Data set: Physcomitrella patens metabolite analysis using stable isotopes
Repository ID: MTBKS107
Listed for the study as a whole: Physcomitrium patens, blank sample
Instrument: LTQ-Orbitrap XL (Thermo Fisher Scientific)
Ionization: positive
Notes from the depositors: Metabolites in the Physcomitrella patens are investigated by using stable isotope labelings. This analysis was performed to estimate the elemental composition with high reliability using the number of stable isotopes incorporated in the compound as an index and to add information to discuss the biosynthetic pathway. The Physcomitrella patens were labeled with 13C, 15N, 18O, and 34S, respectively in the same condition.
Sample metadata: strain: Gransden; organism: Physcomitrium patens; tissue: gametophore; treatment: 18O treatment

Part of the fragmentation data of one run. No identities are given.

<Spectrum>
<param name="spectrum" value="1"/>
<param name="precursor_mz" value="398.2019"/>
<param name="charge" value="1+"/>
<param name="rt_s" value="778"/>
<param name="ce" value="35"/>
<productMz>132.089 380.191 215.053 171.104 235.169</productMz>
<I>999 58 50 35 34</I>
</Spectrum>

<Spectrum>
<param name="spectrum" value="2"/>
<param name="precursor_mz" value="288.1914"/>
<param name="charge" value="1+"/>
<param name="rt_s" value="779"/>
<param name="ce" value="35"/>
<productMz>114.070</productMz>
<I>999</I>
</Spectrum>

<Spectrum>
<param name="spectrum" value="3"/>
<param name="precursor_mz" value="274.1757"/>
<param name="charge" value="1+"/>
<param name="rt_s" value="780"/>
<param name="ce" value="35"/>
<productMz>114.088 229.212 257.273</productMz>
<I>999 21 21</I>
</Spectrum>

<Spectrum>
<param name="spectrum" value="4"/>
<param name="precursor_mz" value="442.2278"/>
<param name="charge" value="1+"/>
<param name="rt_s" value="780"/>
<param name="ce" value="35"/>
<productMz>149.041 310.785 131.059 292.856 309.979 424.134 194.184 213.194</productMz>
<I>999 403 269 117 100 95 52 22</I>
</Spectrum>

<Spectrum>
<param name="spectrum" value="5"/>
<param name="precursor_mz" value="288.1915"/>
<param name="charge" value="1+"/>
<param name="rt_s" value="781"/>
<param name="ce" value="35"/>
<productMz>114.099</productMz>
<I>999</I>
</Spectrum>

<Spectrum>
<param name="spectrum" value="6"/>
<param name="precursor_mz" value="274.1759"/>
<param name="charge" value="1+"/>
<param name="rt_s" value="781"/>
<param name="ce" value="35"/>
<productMz>114.090 257.174</productMz>
<I>999 21</I>
</Spectrum>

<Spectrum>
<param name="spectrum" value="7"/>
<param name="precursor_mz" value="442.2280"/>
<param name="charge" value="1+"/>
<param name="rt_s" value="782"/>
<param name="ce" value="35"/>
<productMz>149.012 310.719 132.097 131.036 194.123 424.224 293.001 398.173 269.141 177.166 213.265 313.024</productMz>
<I>999 492 392 244 120 114 86 51 41 32 28 23</I>
</Spectrum>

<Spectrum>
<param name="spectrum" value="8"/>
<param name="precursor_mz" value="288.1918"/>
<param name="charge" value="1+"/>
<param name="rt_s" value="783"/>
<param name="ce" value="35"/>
<productMz>114.091</productMz>
<I>999</I>
</Spectrum>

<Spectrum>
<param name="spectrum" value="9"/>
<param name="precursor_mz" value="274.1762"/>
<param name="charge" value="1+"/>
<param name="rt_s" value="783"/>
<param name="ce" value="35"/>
<productMz>114.113 257.117 100.102</productMz>
<I>999 25 20</I>
</Spectrum>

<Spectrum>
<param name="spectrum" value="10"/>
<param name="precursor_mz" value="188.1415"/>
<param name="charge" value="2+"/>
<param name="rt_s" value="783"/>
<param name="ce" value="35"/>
<productMz>155.313 170.026 107.078 210.197 302.174 178.369 232.140 316.238 126.130 59.015 317.235 58.071 217.156 179.307 156.245 60.053 141.309 303.203 211.189 304.302 318.154 108.077 233.245</productMz>
<I>999 487 436 346 323 314 186 164 153 120 118 96 88 61 60 56 51 47 38 37 34 34 27</I>
</Spectrum>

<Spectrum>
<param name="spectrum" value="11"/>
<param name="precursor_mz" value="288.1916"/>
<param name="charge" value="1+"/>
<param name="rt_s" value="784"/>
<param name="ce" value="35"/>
<productMz>114.059 271.107</productMz>
<I>999 22</I>
</Spectrum>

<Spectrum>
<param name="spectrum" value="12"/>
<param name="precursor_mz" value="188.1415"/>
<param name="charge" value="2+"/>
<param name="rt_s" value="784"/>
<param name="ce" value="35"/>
<productMz>155.315 178.424 107.083 210.166 170.073 302.191 316.323 232.204 126.091 141.294 59.093 317.266 58.106 179.380 156.168 217.167</productMz>
<I>999 355 194 151 141 130 83 77 68 64 52 52 48 44 41 36</I>
</Spectrum>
